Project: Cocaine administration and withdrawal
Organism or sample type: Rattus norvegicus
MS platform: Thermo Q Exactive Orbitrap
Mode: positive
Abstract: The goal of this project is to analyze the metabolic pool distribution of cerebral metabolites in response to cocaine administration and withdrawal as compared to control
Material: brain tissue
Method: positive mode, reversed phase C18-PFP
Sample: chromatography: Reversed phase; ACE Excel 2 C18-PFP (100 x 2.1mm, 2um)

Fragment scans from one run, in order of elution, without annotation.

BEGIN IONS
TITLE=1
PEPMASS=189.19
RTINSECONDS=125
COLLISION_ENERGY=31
132.14 20
143.11 100
171.00 56
END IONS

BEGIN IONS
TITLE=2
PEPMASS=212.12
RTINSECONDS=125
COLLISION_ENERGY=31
150.13 7
169.10 6
193.89 100
END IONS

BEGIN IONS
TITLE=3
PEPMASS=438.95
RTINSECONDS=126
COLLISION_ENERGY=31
152.10 28
196.14 4
223.14 100
224.11 10
END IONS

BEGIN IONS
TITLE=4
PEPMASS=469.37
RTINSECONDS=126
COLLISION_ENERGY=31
156.12 8
157.17 83
158.24 5
185.06 100
186.14 14
234.91 5
256.06 13
271.30 4
280.26 7
391.04 5
419.04 7
423.19 6
448.03 12
450.31 13
451.56 26
452.83 7
459.50 3
460.37 6
END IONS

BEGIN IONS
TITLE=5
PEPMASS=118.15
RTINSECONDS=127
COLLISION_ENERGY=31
72.11 100
END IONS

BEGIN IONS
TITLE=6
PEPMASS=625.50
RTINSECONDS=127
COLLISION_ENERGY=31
185.03 7
235.17 3
256.12 11
275.22 5
303.21 3
374.03 3
391.14 12
419.10 18
419.94 4
430.35 5
485.90 6
494.40 6
503.49 100
504.34 18
532.21 12
533.20 4
540.45 19
557.93 8
559.29 7
563.67 95
564.27 78
572.05 35
573.06 5
579.66 18
601.45 10
602.22 3
604.83 6
607.26 26
608.05 23
609.39 9
610.18 10
613.65 15
END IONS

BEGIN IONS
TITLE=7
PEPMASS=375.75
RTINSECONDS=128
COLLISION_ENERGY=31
136.14 13
156.23 13
157.20 100
158.27 13
185.02 97
186.00 5
207.07 46
208.19 4
235.00 60
236.06 12
242.22 12
252.77 19
256.04 10
271.32 8
280.40 29
303.28 9
317.16 7
320.24 5
330.80 11
331.69 8
334.77 22
335.38 6
336.42 39
340.17 22
348.17 7
357.21 12
358.07 19
359.03 10
361.58 14
364.49 17
365.22 5
END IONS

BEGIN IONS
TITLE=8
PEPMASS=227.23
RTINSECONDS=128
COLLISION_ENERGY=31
100.13 6
209.17 100
210.27 5
END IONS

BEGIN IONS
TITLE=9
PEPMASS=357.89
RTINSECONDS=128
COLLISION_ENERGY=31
196.12 95
213.45 5
223.23 6
242.08 6
243.16 7
245.33 10
259.10 10
267.16 11
268.03 5
269.09 100
270.29 12
271.08 8
283.96 7
285.08 10
287.18 6
295.07 5
297.43 8
298.23 21
299.09 8
303.25 6
309.46 5
311.25 21
312.30 9
314.31 6
315.22 13
321.33 6
325.05 7
326.08 14
329.08 9
329.92 9
335.96 9
339.19 29
340.21 33
341.24 17
348.28 14
349.48 7
END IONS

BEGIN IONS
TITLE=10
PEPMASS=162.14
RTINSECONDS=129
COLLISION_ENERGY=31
71.32 2
74.24 3
84.14 3
87.62 6
91.15 3
97.21 2
97.86 3
100.20 4
101.82 7
105.23 9
106.14 4
112.14 2
115.06 10
116.12 25
117.04 54
118.08 7
119.00 21
120.16 11
121.16 4
124.97 3
129.23 16
130.03 30
132.12 50
133.31 24
134.24 22
135.16 5
143.08 29
144.10 44
145.13 74
148.09 3
162.11 100
END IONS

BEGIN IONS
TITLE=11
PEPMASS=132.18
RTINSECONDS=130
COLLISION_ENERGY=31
86.14 100
END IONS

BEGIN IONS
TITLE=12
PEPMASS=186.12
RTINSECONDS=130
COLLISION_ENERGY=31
110.08 64
111.21 9
114.20 3
120.07 3
123.09 20
125.17 6
126.10 8
129.14 4
138.00 5
139.10 16
140.10 14
141.12 6
142.29 4
143.08 8
149.02 8
150.15 4
151.13 13
153.31 5
154.17 4
155.07 3
157.02 20
158.03 11
158.99 3
167.07 78
168.17 48
169.03 100
170.11 24
END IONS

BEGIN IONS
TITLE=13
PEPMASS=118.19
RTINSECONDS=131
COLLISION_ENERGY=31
72.11 100
END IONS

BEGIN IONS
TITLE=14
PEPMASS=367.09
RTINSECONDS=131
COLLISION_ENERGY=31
229.12 12
271.11 4
331.16 11
349.10 100
END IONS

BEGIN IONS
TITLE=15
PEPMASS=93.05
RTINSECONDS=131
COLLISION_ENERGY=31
57.20 6
75.02 100
END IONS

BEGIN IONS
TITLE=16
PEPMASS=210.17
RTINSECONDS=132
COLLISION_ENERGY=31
191.11 25
192.13 100
193.18 43
END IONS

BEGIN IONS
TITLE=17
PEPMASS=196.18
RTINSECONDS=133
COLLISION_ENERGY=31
137.11 44
154.07 100
179.12 5
END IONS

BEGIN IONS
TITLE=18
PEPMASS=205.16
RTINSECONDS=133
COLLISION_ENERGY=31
188.07 100
END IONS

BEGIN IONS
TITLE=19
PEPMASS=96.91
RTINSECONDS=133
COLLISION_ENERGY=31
69.22 100
78.91 76
END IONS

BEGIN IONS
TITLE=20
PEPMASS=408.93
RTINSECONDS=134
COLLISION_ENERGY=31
188.10 29
205.09 100
END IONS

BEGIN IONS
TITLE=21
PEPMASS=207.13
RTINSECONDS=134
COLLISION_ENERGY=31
189.02 100
190.09 11
END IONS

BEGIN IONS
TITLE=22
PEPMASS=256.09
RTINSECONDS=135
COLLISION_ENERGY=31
239.12 100
END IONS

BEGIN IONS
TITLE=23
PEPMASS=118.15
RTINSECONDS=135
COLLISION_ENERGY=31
72.09 100
END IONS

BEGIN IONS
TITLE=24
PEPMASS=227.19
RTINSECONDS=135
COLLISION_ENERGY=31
100.16 6
209.19 100
210.17 3
END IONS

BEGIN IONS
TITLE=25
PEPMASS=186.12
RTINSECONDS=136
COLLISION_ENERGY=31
71.16 5
95.14 5
104.11 4
109.24 3
110.16 62
111.17 10
117.22 5
120.03 7
123.16 17
125.14 4
126.12 7
127.13 4
129.16 5
138.17 5
139.11 19
140.09 13
141.04 9
142.05 6
143.08 11
144.12 3
149.25 7
150.43 4
151.13 8
152.94 7
154.09 7
155.00 5
157.09 22
158.22 9
159.14 4
167.08 100
168.24 53
169.07 67
170.00 23
END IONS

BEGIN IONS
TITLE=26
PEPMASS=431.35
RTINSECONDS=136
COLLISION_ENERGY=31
157.15 5
175.12 4
203.09 16
223.11 3
288.21 4
317.39 4
335.95 12
340.89 3
343.05 5
344.67 8
349.80 15
357.77 3
358.80 7
401.98 5
413.31 11
414.36 21
419.21 100
END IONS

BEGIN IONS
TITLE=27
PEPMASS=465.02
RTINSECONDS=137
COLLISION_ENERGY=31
161.06 4
189.03 9
286.16 4
317.27 3
395.65 7
409.21 5
444.18 100
446.20 4
446.94 5
452.86 27
END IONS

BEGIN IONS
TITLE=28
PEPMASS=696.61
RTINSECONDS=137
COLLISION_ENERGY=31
317.28 21
426.20 14
428.36 14
446.26 19
528.26 7
536.03 27
536.95 7
545.02 100
545.90 10
557.36 8
572.12 13
575.38 20
590.10 6
593.72 12
602.63 38
613.23 11
622.12 45
623.15 6
631.02 62
631.99 10
637.25 9
640.07 48
640.93 8
646.14 14
656.50 6
665.60 18
669.79 11
671.31 16
672.51 6
673.53 9
674.57 36
675.45 12
678.65 43
679.54 22
687.44 71
688.06 48
END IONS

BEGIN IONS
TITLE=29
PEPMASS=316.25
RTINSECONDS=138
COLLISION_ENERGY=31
102.12 100
123.11 23
128.19 4
184.11 6
END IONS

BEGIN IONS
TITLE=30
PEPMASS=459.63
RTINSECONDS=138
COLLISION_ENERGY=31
156.17 64
157.15 4
226.24 3
275.47 4
349.22 5
368.09 43
377.19 11
378.28 3
393.81 16
395.41 7
406.89 3
412.28 15
413.13 7
414.31 4
416.07 3
427.28 35
438.45 8
439.36 5
442.38 4
443.14 37
443.86 11
445.41 17
446.17 41
449.54 5
450.60 100
459.70 4
END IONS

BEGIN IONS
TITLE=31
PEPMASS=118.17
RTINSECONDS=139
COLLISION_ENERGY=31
72.10 100
END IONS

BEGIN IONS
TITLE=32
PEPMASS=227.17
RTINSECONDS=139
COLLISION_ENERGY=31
100.12 6
209.14 100
END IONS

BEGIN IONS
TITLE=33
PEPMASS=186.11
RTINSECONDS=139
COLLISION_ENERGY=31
110.08 61
111.13 8
123.15 13
125.12 5
126.13 9
127.15 3
129.10 5
138.20 7
139.14 18
140.20 14
141.09 7
142.25 4
143.10 6
149.09 10
150.19 3
151.16 11
153.01 7
154.05 5
155.10 5
157.11 20
158.22 7
159.23 3
167.05 100
168.07 32
168.98 80
170.06 21
END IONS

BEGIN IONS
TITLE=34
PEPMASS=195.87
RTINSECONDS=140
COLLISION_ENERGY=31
154.16 5
163.93 100
177.10 8
178.07 6
END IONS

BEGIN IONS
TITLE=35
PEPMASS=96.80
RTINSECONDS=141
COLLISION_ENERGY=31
55.18 29
67.19 11
69.19 100
78.47 10
79.17 84
97.09 5
END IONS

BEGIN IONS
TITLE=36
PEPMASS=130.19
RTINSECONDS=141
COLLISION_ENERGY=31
57.12 18
74.10 100
75.18 5
130.19 34
END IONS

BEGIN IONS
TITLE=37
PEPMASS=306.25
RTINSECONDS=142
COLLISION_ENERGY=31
110.09 9
112.12 3
156.08 20
242.17 4
245.18 6
260.16 100
261.19 21
262.18 10
288.21 23
289.19 4
END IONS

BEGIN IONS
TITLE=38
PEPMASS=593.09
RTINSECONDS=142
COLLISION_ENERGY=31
215.17 9
243.08 20
500.18 5
506.23 30
512.29 8
523.65 3
528.30 5
543.48 5
546.22 5
549.46 3
573.84 5
574.78 12
575.63 9
581.14 100
END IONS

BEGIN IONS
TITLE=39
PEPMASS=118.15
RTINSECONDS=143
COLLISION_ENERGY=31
72.13 100
END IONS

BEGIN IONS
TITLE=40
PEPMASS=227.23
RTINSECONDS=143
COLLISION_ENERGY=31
100.12 6
209.19 100
210.19 3
END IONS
